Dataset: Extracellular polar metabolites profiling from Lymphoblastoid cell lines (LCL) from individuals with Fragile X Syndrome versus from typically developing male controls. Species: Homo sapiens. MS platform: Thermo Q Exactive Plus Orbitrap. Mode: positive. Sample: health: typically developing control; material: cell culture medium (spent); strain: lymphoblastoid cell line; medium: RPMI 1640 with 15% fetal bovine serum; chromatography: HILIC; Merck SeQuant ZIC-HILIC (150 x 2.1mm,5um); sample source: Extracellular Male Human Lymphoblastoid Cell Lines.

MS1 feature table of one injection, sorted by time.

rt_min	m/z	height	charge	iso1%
3.06	206.139	4.6e5	1	11
3.06	296.043	1.2e5	-	-
3.06	134.063	5.3e4	-	-
3.06	225.994	3.5e4	-	-
3.08	355.011	1.8e5	-	-
3.08	357.006	9.1e4	-	-
3.08	400.069	7.3e4	-	-
3.08	223.015	5.1e4	-	-
3.08	149.071	3.1e4	-	-
3.11	118.069	1.1e5	-	-
3.11	464.030	9.3e4	1	40
3.11	224.029	4.9e4	-	-
3.11	402.064	3.5e4	-	-
3.11	203.139	3.1e4	-	-
3.11	241.179	3.1e4	-	-
3.11	89.073	2.8e4	-	-
3.13	211.108	1.8e5	-	-
3.13	680.479	2.6e4	-	-
3.16	182.085	6.8e4	-	-
3.16	183.149	5.6e4	-	-
3.16	156.042	5.0e4	-	-
3.16	168.077	3.7e4	-	-
3.16	484.004	3.3e4	-	-
3.16	343.295	2.8e4	-	-
3.18	181.108	1.0e5	-	-
3.18	283.122	4.0e4	-	-
3.18	76.076	3.9e4	-	-
3.20	147.055	5.3e4	-	-
3.20	119.090	3.8e4	-	-
3.23	105.034	1.4e5	-	-
3.23	174.055	9.1e4	-	-
3.23	213.123	3.6e4	-	-
3.23	156.158	3.5e4	-	-
3.23	134.096	3.4e4	-	-
3.23	133.105	3.0e4	-	-
3.23	904.826	2.6e4	-	-
3.25	180.065	7.7e4	-	-
3.25	753.082	6.0e4	-	-
3.25	189.113	3.8e4	-	-
3.25	664.456	3.3e4	-	-
3.25	306.181	3.2e4	-	-
3.25	201.123	3.2e4	-	-
3.25	204.223	2.8e4	-	-
3.28	92.037	4.4e5	-	-
3.28	399.027	1.8e5	1	19
3.28	302.123	6.7e4	-	-
3.28	103.087	4.6e4	-	-
3.28	285.200	4.3e4	-	-
3.28	503.319	4.2e4	-	-
3.28	211.119	3.1e4	-	-
3.28	206.067	2.9e4	-	-
3.30	124.052	2.8e5	-	-
3.30	123.051	2.5e5	-	-
3.30	454.109	1.4e5	-	-
3.30	123.061	1.2e5	-	-
3.30	164.082	8.8e4	-	-
3.30	123.048	6.5e4	-	-
3.30	220.108	4.1e4	-	-
3.30	292.165	3.7e4	-	-
3.30	234.185	3.6e4	-	-
3.30	685.202	2.9e4	-	-
3.32	119.060	1.3e5	-	-
3.32	247.107	9.3e4	-	-
3.32	199.108	3.9e4	-	-
3.32	174.149	3.6e4	-	-
3.32	119.049	2.8e4	-	-
3.32	174.131	2.7e4	-	-
3.35	80.050	4.2e5	-	-
3.35	226.107	2.5e5	1	11
3.35	108.056	4.8e4	-	-
3.35	141.983	4.2e4	-	-
3.35	130.032	3.9e4	-	-
3.35	261.189	3.8e4	-	-
3.35	228.123	3.3e4	-	-
3.35	375.223	3.1e4	-	-
3.35	340.394	2.9e4	-	-
3.37	265.118	5.8e4	-	-
3.37	165.139	5.6e4	-	-
3.37	185.184	4.5e4	-	-
3.37	124.041	4.5e4	-	-
3.37	237.134	4.1e4	-	-
3.37	115.050	4.0e4	-	-
3.37	185.128	3.5e4	-	-
3.37	188.074	2.9e4	-	-
3.40	425.137	3.3e5	1	26
3.40	97.040	1.9e5	-	-
3.40	139.098	9.8e4	-	-
3.40	203.081	7.1e4	-	-
3.40	322.139	4.1e4	-	-
3.40	229.118	4.1e4	-	-
3.40	162.055	3.9e4	-	-
3.40	232.169	2.9e4	-	-
3.42	186.112	8.4e4	-	-
3.42	179.073	8.0e4	-	-
3.42	164.093	8.0e4	-	-
3.42	184.108	5.8e4	-	-
3.42	215.154	5.2e4	-	-
3.42	150.066	5.2e4	-	-
3.42	168.102	4.6e4	-	-
3.42	214.108	3.7e4	-	-
3.42	186.185	3.4e4	-	-
3.42	205.108	2.9e4	-	-
3.45	194.117	1.8e5	-	-
3.45	150.058	1.7e5	-	-
3.45	235.119	7.6e4	-	-
3.45	168.090	5.8e4	-	-
3.45	158.173	5.6e4	-	-
3.45	98.080	5.3e4	-	-
3.45	203.139	4.4e4	-	-
3.45	257.128	3.4e4	-	-
3.45	97.065	2.9e4	-	-
3.45	159.092	2.6e4	-	-
3.47	86.060	4.1e5	-	-
3.47	160.097	1.1e5	-	-
3.47	272.185	5.8e4	-	-
3.47	251.102	5.1e4	-	-
3.47	98.984	4.7e4	-	-
3.47	177.077	3.8e4	-	-
3.47	101.116	3.7e4	-	-
3.47	163.133	2.8e4	-	-
3.49	133.079	4.4e4	-	-
3.49	229.191	4.2e4	-	-
3.49	113.112	4.0e4	-	-
3.49	100.087	3.9e4	-	-
3.49	206.084	3.8e4	-	-
3.49	142.142	3.5e4	-	-
3.49	188.107	3.4e4	-	-
3.49	185.092	3.3e4	-	-
3.49	79.022	2.6e4	-	-
3.52	163.112	3.9e4	-	-
3.54	263.096	1.8e5	-	-
3.54	330.166	8.1e4	-	-
3.54	145.097	5.6e4	-	-
3.54	196.097	4.9e4	-	-
3.54	88.073	4.4e4	-	-
3.54	141.051	4.3e4	-	-
3.54	140.070	4.3e4	-	-
3.54	86.084	3.3e4	-	-
3.57	290.102	2.1e5	-	-
3.57	148.097	8.3e4	-	-
3.57	165.077	4.5e4	-	-
3.57	197.128	3.2e4	-	-
3.59	149.071	5.2e4	-	-
3.59	155.093	4.9e4	-	-
3.59	181.097	4.8e4	-	-
3.59	429.278	3.0e4	-	-
3.59	168.138	2.8e4	-	-
3.62	70.066	3.8e5	-	-
3.62	197.103	1.6e5	-	-
3.62	233.092	5.6e4	-	-
3.62	182.092	4.0e4	-	-
3.62	141.077	3.2e4	-	-
3.62	344.127	3.1e4	-	-
3.64	232.118	6.0e4	-	-
3.64	176.093	3.7e4	-	-
3.64	291.105	3.5e4	-	-
3.64	163.133	2.8e4	-	-
3.66	191.093	4.8e4	-	-
3.66	99.100	2.4e4	-	-
3.69	154.086	9.5e4	-	-
3.69	169.108	3.4e4	-	-
3.69	314.268	3.0e4	-	-
3.71	150.128	6.3e4	-	-
3.71	132.981	4.4e4	-	-
3.71	88.079	4.2e4	-	-
3.71	551.631	3.7e4	-	-
3.71	198.124	3.7e4	-	-
3.74	195.076	5.8e4	-	-
3.74	175.119	5.1e4	-	-
3.74	399.250	4.5e4	-	-
3.74	93.045	3.5e4	-	-
3.74	93.041	2.7e4	-	-
3.76	420.331	5.9e4	-	-
3.76	161.096	4.7e4	-	-
3.76	115.954	3.9e4	-	-
3.76	226.082	2.7e4	-	-
3.78	121.040	3.4e5	-	-
3.78	120.044	8.1e4	-	-
3.78	144.927	7.9e4	-	-
3.78	130.065	5.2e4	-	-
3.78	732.271	4.9e4	-	-
3.78	204.123	4.7e4	-	-
3.78	106.053	4.7e4	-	-
3.78	127.098	4.5e4	-	-
3.78	315.328	4.3e4	-	-
3.78	133.134	3.4e4	-	-
3.78	107.049	2.7e4	-	-
3.81	139.050	3.0e5	-	-
3.81	120.056	1.4e5	-	-
3.81	134.071	7.8e4	-	-
3.81	162.102	6.1e4	-	-
3.81	184.206	5.8e4	-	-
3.81	129.066	5.4e4	-	-
3.81	215.154	5.1e4	-	-
3.81	388.253	4.8e4	-	-
3.81	166.064	4.7e4	-	-
3.81	144.065	4.3e4	-	-
3.83	152.064	1.2e5	-	-
3.83	160.152	3.8e4	-	-
3.86	70.066	4.4e5	1	9
